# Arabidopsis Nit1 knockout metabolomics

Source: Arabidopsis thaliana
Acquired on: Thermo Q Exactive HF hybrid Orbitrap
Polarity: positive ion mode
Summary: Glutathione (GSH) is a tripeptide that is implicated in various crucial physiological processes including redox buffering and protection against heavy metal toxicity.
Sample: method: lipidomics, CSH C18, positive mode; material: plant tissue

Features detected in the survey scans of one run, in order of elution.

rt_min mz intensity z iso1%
1.55 310.274 4.0e5 1 23
1.55 338.306 3.0e5 1 24
1.57 510.356 2.5e6 1 27
1.57 360.254 3.0e5 1 26
1.57 590.427 7.3e5 1 34
1.57 698.438 4.6e5 1 40
1.57 658.417 2.9e5 - -
1.58 546.401 5.9e5 1 39
1.58 502.374 5.4e5 1 29
1.59 375.251 1.2e6 1 23
1.59 458.348 4.3e5 1 35
1.59 370.295 4.1e5 1 30
1.59 414.322 3.4e5 1 21
1.60 242.284 6.9e5 1 20
1.60 1044.581 2.8e5 2 114
1.61 784.477 1.0e6 1 43
1.61 299.258 5.2e5 1 22
1.61 799.461 2.7e5 1 42
1.61 1044.832 3.4e5 1 33
1.61 330.243 3.4e5 1 27
1.62 702.472 1.7e6 1 40
1.62 284.331 4.4e5 - -
1.63 671.273 8.2e5 1 56
1.63 634.409 7.1e5 1 32
1.63 375.322 7.1e5 1 25
1.63 633.197 4.5e5 1 35
1.63 172.133 4.2e5 - -
1.64 141.001 2.8e6 1 7
1.64 163.133 1.3e6 - -
1.65 214.148 2.9e5 - -
1.65 654.435 3.2e5 1 38
1.66 422.311 7.1e5 - -
1.66 256.300 3.8e5 - -
1.67 375.268 2.5e6 1 32
1.69 370.295 7.3e5 1 25
1.69 402.358 4.2e5 1 27
1.69 391.225 3.4e5 1 17
1.69 427.267 1.3e6 1 21
1.69 692.450 9.7e5 1 37
1.69 353.269 4.3e5 1 23
1.69 304.300 3.3e5 1 27
1.69 618.428 3.2e5 - -
1.69 450.343 3.1e5 - -
1.69 704.388 2.7e5 - -
1.70 660.424 2.0e6 1 33
1.70 619.436 4.6e5 1 35
1.70 682.406 4.4e5 1 49
1.70 1064.094 3.0e5 - -
1.71 127.586 4.4e5 - -
1.71 594.308 3.0e5 - -
1.71 127.589 2.9e5 - -
1.72 590.297 5.6e5 1 31
1.72 600.326 4.1e5 1 34
1.73 634.409 3.5e5 - -
1.73 485.290 4.7e5 1 40
1.74 530.348 5.5e5 1 38
1.74 502.317 3.1e5 1 33
1.75 325.235 4.8e5 1 20
1.76 372.348 4.5e5 1 19
1.76 326.378 3.1e6 1 23
1.80 786.492 1.8e6 1 40
1.80 674.440 1.4e6 1 46
1.81 427.267 7.6e5 - -
1.84 401.284 3.9e5 1 24
1.85 744.446 3.4e5 1 45
1.86 700.456 4.6e5 1 41
1.86 375.269 4.2e5 1 29
1.87 812.508 6.8e5 1 46
1.87 336.326 3.4e5 1 32
1.88 715.404 5.9e5 1 36
1.88 275.258 5.4e5 1 22
1.88 131.163 5.2e5 - -
1.88 292.285 4.1e5 - -
1.88 424.364 3.1e5 - -
1.88 380.337 3.1e5 - -
1.89 337.201 7.6e5 1 20
1.89 336.311 4.2e5 - -
1.89 553.328 3.1e5 1 36
1.90 523.246 1.1e6 1 35
1.90 529.328 9.0e5 - -
1.90 572.395 7.1e5 1 47
1.90 666.435 5.0e5 1 51
1.91 435.290 4.3e5 1 34
1.91 214.109 3.0e5 - -
1.94 770.461 7.8e5 1 42
1.97 820.475 9.8e5 1 45
1.98 629.261 4.2e5 1 44
1.98 507.272 1.7e6 1 34
1.98 485.290 1.4e6 1 35
1.98 523.246 2.9e5 1 22
2.00 285.222 1.0e6 1 23
2.00 352.321 4.2e5 1 29
2.01 786.493 1.6e6 1 45
2.01 306.301 3.6e5 1 18
2.01 808.475 2.9e5 1 35
2.04 163.133 1.5e6 - -
2.04 377.267 7.0e5 1 23
2.04 715.404 3.0e5 1 50
2.05 259.206 3.1e6 1 19
2.05 756.445 1.9e6 1 40
